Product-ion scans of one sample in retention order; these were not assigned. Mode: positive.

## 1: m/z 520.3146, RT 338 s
m/z:
104.1053,105.0324,105.1103,106.0437,117.0888,124.9971,149.0213,163.0740,164.0781,179.1092,181.1226,184.0717,185.0973,221.1170,222.1265,238.1730,239.1805,289.1425,291.1880,323.1512,369.1258,380.6696,486.2739,487.2564,502.3210,507.4995,517.3135,518.3147
rel. int.:
64,58,13,12,63,27,21,100,29,19,11,49,14,26,18,14,11,12,12,18,14,13,13,12,25,29,15,17

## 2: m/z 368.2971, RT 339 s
m/z:
105.0675,106.0851,107.0988,111.0103,121.1045,127.1085,131.0819,135.1164,144.0887,147.0294,155.1048,161.1321,169.0816,197.0702,224.1520,244.1038,267.1565,277.2121,293.1763,307.2599,308.2661,327.1771,332.1659,351.2715,365.1320,365.2281,366.1375,366.1977
rel. int.:
7,16,7,7,9,7,8,8,9,7,7,7,7,8,7,9,12,9,9,57,14,7,9,7,17,8,100,10

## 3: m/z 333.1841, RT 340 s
m/z:
105.0312,106.0354,110.0008,112.9902,117.0003,122.9206,149.0586,150.0614,150.0972,151.0658,171.1327,174.0948,214.1690,232.2124,245.1486,257.2574,265.1067,271.0789,275.0752,291.9486,300.0896,313.0560,314.1721,314.6797,331.1521,331.1826,331.2208
rel. int.:
21,12,4,4,4,3,100,10,4,5,4,3,4,5,4,4,4,3,3,3,4,4,4,5,4,3,3

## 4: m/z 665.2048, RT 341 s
m/z:
125.0992,145.1023,149.0541,187.1099,207.1352,227.0905,234.9989,236.1768,245.1392,249.9219,271.0834,279.1991,282.0801,314.1756,337.1017,338.1081,351.1175,351.1808,352.1185,353.1279,365.1315,393.2312,421.1499,427.1114,457.2245,457.3012,587.3891,663.4352
rel. int.:
7,7,7,9,7,7,8,7,8,8,7,7,7,8,36,16,100,7,27,13,12,7,7,7,7,8,7,9

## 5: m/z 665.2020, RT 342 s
m/z:
133.0444,153.0417,161.0891,169.1073,177.1218,179.0906,191.1426,193.0577,195.0935,243.0765,261.1784,267.0946,274.1657,326.2426,337.1029,338.1047,338.1531,351.1179,352.1198,353.0622,353.2117,357.1609,385.1826,470.3902,490.2365,551.3201,662.3591,663.4034
rel. int.:
6,7,6,13,7,8,6,6,6,6,7,6,7,7,97,20,6,100,53,6,6,6,7,6,6,6,8,9

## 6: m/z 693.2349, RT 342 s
m/z:
108.0866,137.0552,149.0929,165.0905,195.0685,196.9919,207.1341,248.1522,275.0750,295.1778,303.1902,308.1609,329.1758,349.1952,351.1166,352.1221,365.1334,366.1335,367.0951,367.1428,451.2761,504.1384,505.2952,514.2730,564.8088,673.4023,676.4187,690.3712
rel. int.:
8,7,7,7,8,8,7,9,7,8,7,7,7,7,72,27,100,24,9,11,7,8,9,8,9,10,10,10

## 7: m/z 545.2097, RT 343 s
m/z:
90.0553,105.0298,149.0637,165.1646,174.0737,177.0866,201.1109,219.1732,229.9214,256.1710,272.2194,273.2219,274.2248,296.2273,337.1049,379.1979,437.3619,462.9942,543.3324
rel. int.:
4,7,2,2,2,4,3,2,2,2,100,26,7,2,4,3,2,2,4

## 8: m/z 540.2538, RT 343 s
m/z:
90.0525,105.0321,111.0416,123.0437,177.0889,178.0920,201.1092,202.1157,267.1506,272.2198,273.2218,281.1991,329.1536,337.0944,351.2117,377.1928,378.1941,395.2073,396.2158,401.2106,402.2194,498.4894,505.2452,505.3553,507.5005,519.9922,523.2547,537.3391
rel. int.:
5,12,7,10,66,7,51,5,7,100,14,4,6,4,5,48,7,10,4,16,5,4,5,4,6,4,11,4

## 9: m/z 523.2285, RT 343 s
m/z:
101.0581,105.0315,123.0413,123.1146,157.1268,177.0899,178.0902,180.0950,201.1096,202.1148,231.1319,266.1791,329.1614,333.1955,371.1754,372.1835,376.1947,377.1947,378.1936,401.2109,402.2197,411.8056,448.7275,471.3609,489.3589,491.2984,499.6664,507.5009
rel. int.:
15,71,18,15,9,100,18,9,41,8,16,9,12,10,8,8,9,71,13,44,15,9,8,8,13,8,10,13

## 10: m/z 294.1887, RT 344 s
m/z:
91.0529,97.0995,107.0824,109.1018,112.0376,123.0794,129.0525,149.0954,151.0682,155.9702,159.1194,163.1039,165.0905,167.1045,193.1246,209.1478,221.1527,227.0575,237.2184,250.0413,251.1680,257.1842,260.1513,276.1776,277.2229,279.1945,285.0698,286.1248
rel. int.:
81,96,96,74,89,81,93,85,93,78,78,74,74,93,85,74,96,89,89,78,85,74,100,81,93,78,78,78

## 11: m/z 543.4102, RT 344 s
m/z:
105.0322,109.0984,116.0774,121.1088,137.9435,145.1082,149.1342,161.1295,193.1186,195.0269,199.1325,201.1112,227.1297,272.2188,273.2255,274.2220,285.1744,287.1675,314.1544,315.1913,321.9227,378.2000,472.3501,480.4843,489.3617,491.3334,505.3633,541.3055
rel. int.:
7,5,6,6,5,5,7,5,5,6,5,6,5,100,15,6,5,5,6,6,5,7,5,6,8,5,5,7

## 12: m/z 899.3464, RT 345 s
m/z:
107.0824,119.0917,131.0825,141.0675,143.0857,145.1010,146.1086,168.0903,177.1351,195.1158,197.1356,207.1085,208.1197,209.1307,211.1431,222.1413,227.1414,277.1964,294.2018,304.1674,307.1602,433.2679,519.2831,599.2805,614.7172,895.4155,896.4446,897.3675
rel. int.:
47,47,47,55,51,100,51,86,55,67,76,76,49,69,78,73,55,63,59,55,49,49,51,67,63,51,94,69

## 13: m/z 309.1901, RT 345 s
m/z:
91.0561,95.0494,101.0192,115.0579,123.0431,125.0925,128.9848,135.0447,152.0767,153.0073,181.1211,193.1205,194.1219,195.1334,211.1711,223.1262,227.1834,249.1445,266.1144,267.1435,272.9261,275.2031,285.1739,291.1934,293.2067,307.1462,307.1859,307.2194
rel. int.:
4,3,3,4,16,4,3,3,3,3,3,100,15,3,3,5,3,4,3,3,3,3,3,5,7,3,4,3

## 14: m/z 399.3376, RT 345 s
m/z:
125.0525,125.0926,206.1340,217.0915,217.1237,224.1223,239.2360,247.1293,284.0839,295.2019,296.2930,297.2955,298.2968,333.2067,341.1469,347.2551,381.1666,397.3778
rel. int.:
2,3,2,2,2,2,2,2,2,2,100,33,5,2,2,2,2,2

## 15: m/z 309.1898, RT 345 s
m/z:
95.0534,105.0309,113.0917,115.0068,117.0692,123.0419,123.1147,124.0541,148.0848,153.0271,153.0959,183.1039,193.1202,194.1238,195.1362,203.0826,207.1801,223.1174,253.1603,259.1455,263.2003,273.1813,275.1950,276.2001,284.0604,289.1901,291.1873,293.2067
rel. int.:
7,7,7,7,7,6,7,6,7,11,7,7,100,17,9,6,6,7,7,7,6,9,14,6,6,8,11,10

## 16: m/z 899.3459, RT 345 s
m/z:
119.0870,131.0865,155.0777,157.0981,165.0727,175.1036,179.0854,197.1271,211.1539,217.0973,220.1192,227.1318,235.1511,253.1445,260.1263,278.1949,293.0981,399.0959,479.0890,479.2369,539.2584,634.2724,707.3821,735.4372,780.5912,818.8544,849.8472,896.4362
rel. int.:
55,52,57,79,60,55,55,88,60,57,52,55,60,62,57,64,62,57,57,95,81,55,67,55,60,55,100,64

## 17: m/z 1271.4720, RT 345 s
m/z:
119.0826,178.0175,205.0992,217.0965,265.1586,283.1640,299.1783,309.1636,529.2949,551.2272,589.3100,598.2810,911.4136,912.4023,971.4143,1031.4417,1032.4370,1033.4474,1043.3154,1091.4692,1091.5358,1151.4874,1153.4900,1211.5004,1212.5162,1213.5261,1267.5504,1268.6121
rel. int.:
35,43,46,51,37,40,37,37,51,41,47,37,74,37,54,43,62,46,37,82,38,100,57,91,37,46,43,60

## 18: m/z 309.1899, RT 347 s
m/z:
107.0840,109.0282,109.0993,115.0537,119.0457,123.0794,125.0941,135.0768,153.0893,163.0739,165.0887,165.1264,166.0923,171.0985,177.1225,179.1060,193.1202,201.1070,205.1570,245.1859,246.1904,263.1969,264.2029,273.1789,291.1930,292.1982,293.2056,307.0918
rel. int.:
6,4,6,3,3,3,5,5,13,9,18,4,7,8,5,9,4,4,4,15,3,9,4,6,100,17,10,17

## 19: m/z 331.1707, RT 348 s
m/z:
89.0531,105.0313,122.9801,127.1130,135.1164,139.1370,149.0578,150.0579,151.1391,154.9984,171.1067,175.1509,193.1960,198.0287,204.1407,209.1219,210.1208,251.1933,260.9986,263.1970,269.0805,272.2104,305.2502,307.1671,309.1180,311.1803,329.0786,329.2012
rel. int.:
6,48,4,5,4,4,100,11,4,4,4,5,4,4,5,4,5,5,5,4,4,4,4,4,5,5,6,4

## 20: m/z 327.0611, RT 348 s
m/z:
95.0456,121.0629,140.0601,147.8357,151.0502,152.0607,153.0630,155.0589,168.0539,171.0858,180.0631,190.0503,201.0731,217.0973,228.0891,229.0975,233.0354,234.0337,257.1139,262.0983,282.1235,285.2707,286.2782,307.2596,309.2684,318.1916,325.2308,325.2774
rel. int.:
22,24,25,22,22,100,50,25,43,27,21,21,22,20,33,30,39,21,22,22,25,22,22,31,26,22,21,32

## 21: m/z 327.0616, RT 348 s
m/z:
108.9918,109.1018,111.1108,112.9902,127.0547,138.9932,150.0436,151.0519,152.0603,153.0662,155.0573,155.1048,168.0533,175.0115,179.0594,215.0237,226.0761,227.0815,228.0933,229.0979,233.0336,243.0952,251.0405,265.1584,285.2827,286.2829,306.6656,307.2635
rel. int.:
11,14,9,11,10,10,10,20,100,19,19,9,44,21,15,25,14,26,23,15,13,10,13,10,29,13,10,22

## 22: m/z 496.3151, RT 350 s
m/z:
97.0622,104.1066,124.9997,131.0841,145.0975,147.0776,151.1097,161.0387,166.0652,184.0716,187.1479,204.1298,229.1504,258.1158,275.2037,308.0667,322.1689,334.0854,338.2483,348.1076,361.2383,412.8998,430.1202,435.1778,443.2652,460.2989,464.3458,494.2935
rel. int.:
33,46,44,18,22,20,21,17,17,100,20,21,20,19,19,19,20,18,19,18,18,18,18,26,33,31,24,18

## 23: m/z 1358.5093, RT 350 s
m/z:
121.0607,123.0816,127.0771,134.0669,155.0800,182.0990,195.1185,213.1228,227.1414,233.1342,291.1237,365.1365,397.1835,418.2376,603.3049,795.4061,1058.4559,1118.4752,1177.5087,1178.4984,1179.5039,1192.5413,1237.5150,1238.5276,1239.5183,1297.5520,1298.5582,1299.5535
rel. int.:
18,17,19,17,18,17,18,24,18,18,18,18,18,34,20,18,18,18,40,43,18,18,72,27,25,100,31,40

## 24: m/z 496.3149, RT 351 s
m/z:
104.1059,105.0655,109.0998,141.0124,143.1071,155.0851,162.1330,167.1380,175.1062,184.0720,195.0692,227.0726,228.1434,239.1314,261.1818,281.2493,327.7564,361.0078,363.2399,365.2320,449.0312,459.3035,461.3334,464.2703,478.3286,479.3370,493.2745,494.3171
rel. int.:
34,10,9,9,10,9,9,9,9,100,9,12,10,10,10,10,9,11,12,9,9,12,9,9,25,15,10,12

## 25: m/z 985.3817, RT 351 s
m/z:
123.0838,129.0684,142.0749,159.1119,171.1197,172.1225,181.0967,185.1293,219.1145,233.1131,234.1383,303.2077,365.1218,423.2534,435.2982,445.2381,505.2478,565.2750,643.2314,671.4499,672.4254,672.4621,673.4520,685.3149,745.3492,904.4249,929.6321,981.4709
rel. int.:
50,74,44,81,87,44,48,52,46,48,54,52,46,52,48,100,98,56,56,72,69,100,54,50,63,46,56,46

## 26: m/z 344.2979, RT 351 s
m/z:
75.9980,101.0572,105.0319,107.0392,107.0855,121.1001,123.0772,160.0135,160.9883,163.0735,163.1117,164.0772,179.1359,187.1316,197.1121,205.1618,215.1740,252.9831,261.1047,264.0557,265.1521,283.1798,283.2614,284.2602,284.2983,289.1900,300.1895,311.1944
rel. int.:
5,6,40,5,6,8,5,6,5,100,6,6,5,5,5,5,5,6,5,6,6,5,17,5,6,5,5,5

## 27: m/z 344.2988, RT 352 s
m/z:
91.0529,105.0323,106.0890,137.1368,156.1044,163.0736,164.0766,171.0963,187.0256,195.1353,232.0337,232.9401,269.1752,279.1494,280.1202,283.2583,284.2581,297.6768,307.1951,309.2056,316.1664,323.1226,323.1583
rel. int.:
5,31,5,4,4,100,15,5,4,4,5,4,5,4,4,10,4,5,4,4,4,4,5

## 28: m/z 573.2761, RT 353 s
m/z:
98.9822,113.0578,122.0801,147.1138,155.0083,197.0451,227.1216,228.1764,239.2295,240.9364,261.1084,262.1143,276.1611,313.2694,314.2736,315.2746,334.2200,337.1016,365.1306,369.9931,390.0365,393.2320,529.9825,537.2779,538.2301,555.2955,556.2938,571.2883
rel. int.:
7,5,4,5,6,5,7,5,5,6,19,6,5,100,24,7,5,35,17,5,5,11,5,7,5,10,7,6

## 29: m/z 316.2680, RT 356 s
m/z:
105.0319,106.0352,106.0849,107.0371,107.0947,109.0645,141.1233,149.0576,150.0593,167.1071,171.1015,171.1327,177.0922,179.0960,186.1321,247.1511,255.2287,275.1906,277.1101,298.2876,314.1853,314.2859
rel. int.:
31,4,18,5,4,4,4,100,6,4,4,4,3,4,5,4,4,4,4,4,4,4

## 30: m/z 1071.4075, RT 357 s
m/z:
93.0577,155.0824,167.0832,168.0955,175.1510,181.1016,193.1031,194.1063,196.0779,205.1220,237.1648,257.1458,302.1839,311.1958,509.2963,591.2829,711.3320,712.3280,771.3531,777.8773,831.3719,891.3828,892.3934,952.4115,1011.4441,1067.5082,1068.5092,1069.5100
rel. int.:
49,49,80,47,49,80,78,53,59,82,65,57,86,59,75,73,92,73,61,59,94,86,82,57,63,100,88,57

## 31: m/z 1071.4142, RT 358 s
m/z:
91.0529,131.0887,133.1001,157.0995,168.1040,182.0991,187.1044,189.1332,198.1350,230.0905,247.1449,253.1729,265.1618,275.1675,297.1659,329.2277,387.2419,389.2404,390.2458,517.3619,651.3132,711.3254,831.3738,832.3676,951.4105,1011.4415,1068.5073,1069.4930
rel. int.:
36,35,64,56,41,36,36,35,35,38,38,35,67,46,42,58,38,96,65,38,42,100,42,45,38,41,59,39

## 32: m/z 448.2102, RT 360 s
m/z:
105.0317,131.0842,135.0817,138.9799,149.0567,150.0601,153.1254,163.0734,181.0837,183.0754,195.1352,212.1169,213.1171,233.1890,235.1422,243.1480,244.1783,291.2018,295.0652,303.1709,317.2030,347.2958,401.1479,413.3324,421.1315,426.1376,431.2054,446.1373
rel. int.:
36,8,15,7,36,7,7,100,7,7,8,7,7,11,7,8,7,7,7,7,7,7,7,7,7,8,8,7

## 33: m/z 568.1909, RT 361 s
m/z:
105.0322,106.0374,107.0824,149.0583,150.0589,151.0633,193.0830,194.0885,195.0841,227.1444,245.1345,271.1554,295.0700,326.2212,341.0988,342.1029,343.1105,344.0761,363.2171,385.1251,399.2029,423.2424,553.3342,565.2108,566.3048,566.3363
rel. int.:
34,2,2,100,9,2,54,9,2,2,3,2,2,2,49,21,4,2,3,8,2,2,3,2,2,3

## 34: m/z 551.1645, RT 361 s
m/z:
105.0323,106.0364,133.1018,147.0848,149.0574,150.0596,160.9883,163.0730,169.0195,173.9951,193.0842,194.0837,223.1321,265.1811,322.2438,323.0724,323.1546,330.1217,341.1010,342.0985,351.1420,385.1201,386.1397,460.5080,491.3069,527.9965,538.2622,549.3261
rel. int.:
35,9,5,5,100,11,5,5,5,5,43,10,5,4,5,5,5,5,13,5,5,11,5,5,5,6,5,12

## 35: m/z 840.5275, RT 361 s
m/z:
97.0642,107.0844,119.0500,133.0972,141.1091,149.0978,156.9849,181.0997,187.0391,197.0367,207.1857,233.1871,239.0484,249.0677,277.2193,287.1499,306.1748,337.1096,385.2413,418.3637,467.2436,473.1196,487.3224,530.0922,546.3460,582.0623,658.2687,823.5295
rel. int.:
44,42,42,42,38,40,40,40,38,38,38,100,38,38,40,44,45,40,47,38,38,47,42,42,38,42,40,53

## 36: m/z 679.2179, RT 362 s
m/z:
133.0794,152.0570,163.0787,219.1114,249.1492,307.9829,319.1934,337.1014,337.1990,337.8169,338.1059,338.2140,339.1126,339.1822,365.1333,366.1377,378.2607,379.7586,418.1440,420.2567,428.1062,473.3769,477.2714,505.2743,562.3263,675.3127,677.0964,677.3069
rel. int.:
2,3,2,2,2,2,4,55,3,3,12,3,2,3,100,27,3,2,3,2,3,3,3,2,2,3,2,2

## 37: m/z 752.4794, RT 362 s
m/z:
121.0638,121.1001,144.0934,163.0786,179.1039,233.1873,263.1679,291.1962,309.6705,319.1569,365.1342,393.2508,415.2341,419.2281,424.7151,450.1059,454.2236,495.3695,571.7570,572.2278,591.7771,641.4927,664.3322,701.4822,735.4878,736.4828,749.4722,750.4094
rel. int.:
45,49,45,53,53,92,80,53,51,49,73,47,51,47,51,49,45,51,45,55,47,47,49,47,100,47,47,59

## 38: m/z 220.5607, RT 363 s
m/z:
105.0319,105.0655,106.0360,117.0003,117.0691,128.9690,133.0651,133.0972,150.9790,160.9872,161.0946,163.0722,164.0745,165.0165,179.0002,191.0559,197.0091,199.0960,200.0594,203.1009,204.0526,209.0624,210.0635,212.2443,215.0214,218.0682,218.1737,219.0261
rel. int.:
100,7,13,9,5,5,6,6,6,15,34,27,11,6,27,7,11,6,8,7,5,79,7,5,11,19,7,7

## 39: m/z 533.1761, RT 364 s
m/z:
105.0322,163.0735,301.1061,362.1258,363.1282,364.1211,381.0981,399.1101,400.1137,503.1363,504.1383,521.1458
rel. int.:
16,12,2,100,9,3,9,9,2,16,4,4

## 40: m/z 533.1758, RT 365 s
m/z:
105.0323,163.0736,164.0768,362.1260,363.1273,364.1254,381.0991,382.1026,399.1094,400.1135,503.1349,504.1398,521.1472
rel. int.:
16,13,2,100,17,3,10,4,14,4,16,6,4

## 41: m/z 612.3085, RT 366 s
m/z:
101.0583,105.0325,106.0351,111.0422,123.0423,129.0525,137.0960,177.0890,178.0926,183.1006,201.1099,273.1673,274.1705,317.1310,377.1933,378.1976,395.2047,401.2143,402.2179,403.2198,473.2727,474.2745,505.2406,577.2985,578.2992,595.3084,596.3104,597.3161
rel. int.:
5,26,4,17,4,5,2,100,10,2,7,42,3,13,37,7,4,49,14,2,18,6,5,18,5,18,5,3

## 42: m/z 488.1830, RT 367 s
m/z:
105.0325,106.0336,123.0425,163.0737,177.0877,201.1125,203.0203,217.0767,221.8244,239.9720,241.0719,257.0706,258.0721,259.0750,264.0653,275.0788,293.0984,317.1302,318.1347,319.1217,338.0423,361.0992,367.1139,379.1026,385.1134,457.1718,458.1801,459.1743
rel. int.:
7,2,2,4,8,3,3,3,2,2,3,8,3,4,2,19,3,100,12,4,5,4,2,3,9,23,6,4

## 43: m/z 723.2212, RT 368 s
m/z:
381.1087,382.1103,383.1079,384.1108
rel. int.:
100,25,11,4

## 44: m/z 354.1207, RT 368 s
m/z:
105.0323,106.0369,131.1069,145.0568,163.0706,221.0670,223.2064,253.0903,281.2426,293.1208,333.2574,334.2127,334.2781,343.1621,351.2231
rel. int.:
100,16,19,19,75,21,18,22,17,21,17,17,22,18,17

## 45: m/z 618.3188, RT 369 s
m/z:
101.0577,103.0597,111.0418,121.0651,129.0525,131.0842,155.1049,163.0660,177.0902,178.9870,201.1104,257.1331,263.0745,273.1792,295.1439,319.0896,320.1346,351.1561,365.1349,371.7314,401.2117,430.2194,445.2979,446.2508,458.3689,601.3217,602.3220,603.3257
rel. int.:
13,8,21,8,21,12,8,7,8,8,41,7,8,7,7,8,10,8,12,9,7,8,8,8,9,100,38,18

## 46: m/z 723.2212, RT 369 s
m/z:
105.0309,109.0977,163.0800,182.9990,184.0764,187.9757,215.1245,227.1292,245.1393,276.8753,362.2290,366.1463,369.2186,373.2278,380.9725,381.1064,382.1096,383.1075,384.1089,385.1165,409.0550,413.3001,453.2626,482.7339,527.3815,552.7593,583.8049,613.3281
rel. int.:
4,4,4,4,3,4,4,4,4,4,4,5,7,4,4,100,28,24,4,6,4,4,4,4,4,4,4,4

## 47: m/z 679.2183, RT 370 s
m/z:
337.1034,338.1070,365.1336,366.1355,367.1392
rel. int.:
41,10,100,29,4

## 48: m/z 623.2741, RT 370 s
m/z:
133.0900,162.8604,166.0909,201.1492,203.0854,215.1332,249.0646,262.9326,281.1793,285.2243,289.1427,293.1763,311.2155,347.1292,397.1797,421.7459,423.3234,473.3316,485.7527,505.3448,591.1876,600.2911,602.4167,602.4850,603.3267,603.4078,607.4044,620.3279
rel. int.:
60,47,53,49,60,49,58,49,51,51,47,47,53,47,67,56,49,51,49,53,58,51,73,58,100,49,49,76

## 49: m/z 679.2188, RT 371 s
m/z:
97.1034,337.1014,337.2002,338.1043,365.1339,366.1370,367.1363,367.2446,677.3649
rel. int.:
2,54,3,8,100,23,3,4,3

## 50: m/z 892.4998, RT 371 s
m/z:
105.0684,106.0664,133.0651,139.0737,145.0664,174.0921,189.0977,190.0722,206.0969,215.0836,225.1256,226.1239,232.1185,269.0414,269.1540,297.2390,355.1126,393.2155,535.2637,607.7817,626.6992,644.9116,660.8679,724.3400,875.5117,876.5294,888.7972,889.4612
rel. int.:
77,41,41,75,45,45,39,43,45,39,100,41,43,39,39,39,43,41,41,41,54,41,46,48,68,54,41,50

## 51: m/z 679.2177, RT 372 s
m/z:
335.1855,337.1026,337.1631,338.1069,339.1034,365.1331,366.1364,367.1406,495.5687,677.3973,677.4363
rel. int.:
3,41,2,6,2,100,23,4,2,2,3

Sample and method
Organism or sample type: Homo sapiens
Instrument: maXis
Preparation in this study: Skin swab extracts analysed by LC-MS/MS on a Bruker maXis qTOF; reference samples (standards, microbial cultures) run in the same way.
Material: skin swab
Study: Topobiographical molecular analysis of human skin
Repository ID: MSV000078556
